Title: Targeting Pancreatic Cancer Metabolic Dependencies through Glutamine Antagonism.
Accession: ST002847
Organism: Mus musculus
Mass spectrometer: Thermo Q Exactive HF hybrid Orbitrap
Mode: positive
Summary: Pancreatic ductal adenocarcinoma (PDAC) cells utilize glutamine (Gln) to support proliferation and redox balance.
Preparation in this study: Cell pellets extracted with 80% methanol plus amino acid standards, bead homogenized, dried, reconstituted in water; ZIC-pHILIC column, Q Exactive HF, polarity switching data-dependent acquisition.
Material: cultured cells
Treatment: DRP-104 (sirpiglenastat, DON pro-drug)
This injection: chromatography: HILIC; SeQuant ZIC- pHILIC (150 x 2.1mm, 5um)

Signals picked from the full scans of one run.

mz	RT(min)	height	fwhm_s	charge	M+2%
212.7692	6.68	4.1e4	52	-	-
121.8504	6.71	1.9e5	5	-	-
77.9730	6.71	1.4e5	6	-	-
77.9963	6.71	1.2e5	9	-	-
809.5833	6.71	1.2e5	40	-	-
816.6997	6.71	9.4e4	21	-	-
121.8293	6.71	6.5e4	9	-	-
211.9832	6.71	6.2e4	25	-	-
237.9104	6.71	5.4e4	67	-	-
174.0757	6.71	5.0e4	17	-	-
755.5369	6.71	5.0e4	21	-	-
158.0808	6.71	4.8e4	30	-	-
422.1825	6.71	4.2e4	29	-	-
133.0493	6.71	4.1e4	11	-	-
211.3670	6.71	3.6e4	19	-	-
844.6753	6.71	3.4e4	13	-	-
228.2067	6.71	3.2e4	50	-	-
267.0577	6.73	1.2e5	18	-	-
212.1488	6.73	1.2e5	16	-	-
77.9998	6.73	4.7e4	14	-	-
147.1205	6.73	3.7e4	17	-	-
818.6017	6.73	3.2e4	12	-	-
212.1503	6.76	2.3e5	49	-	-
121.8475	6.76	2.2e5	18	-	-
166.1243	6.76	1.2e5	17	-	-
78.0057	6.76	8.6e4	10	-	-
77.9932	6.76	7.0e4	23	-	-
80.0500	6.76	3.6e4	33	-	-
207.1125	6.76	3.5e4	13	-	-
91.0545	6.79	2.1e5	17	-	-
77.9843	6.79	1.3e5	12	-	-
478.1444	6.79	1.1e5	21	-	-
98.0778	6.79	8.5e4	17	-	-
754.5328	6.79	8.4e4	43	-	-
176.1550	6.79	8.3e4	17	-	-
77.9606	6.79	8.2e4	8	-	-
121.8934	6.79	7.5e4	26	-	-
780.5485	6.79	6.4e4	31	1	-
129.1307	6.79	6.4e4	10	-	-
96.0083	6.79	5.6e4	18	-	-
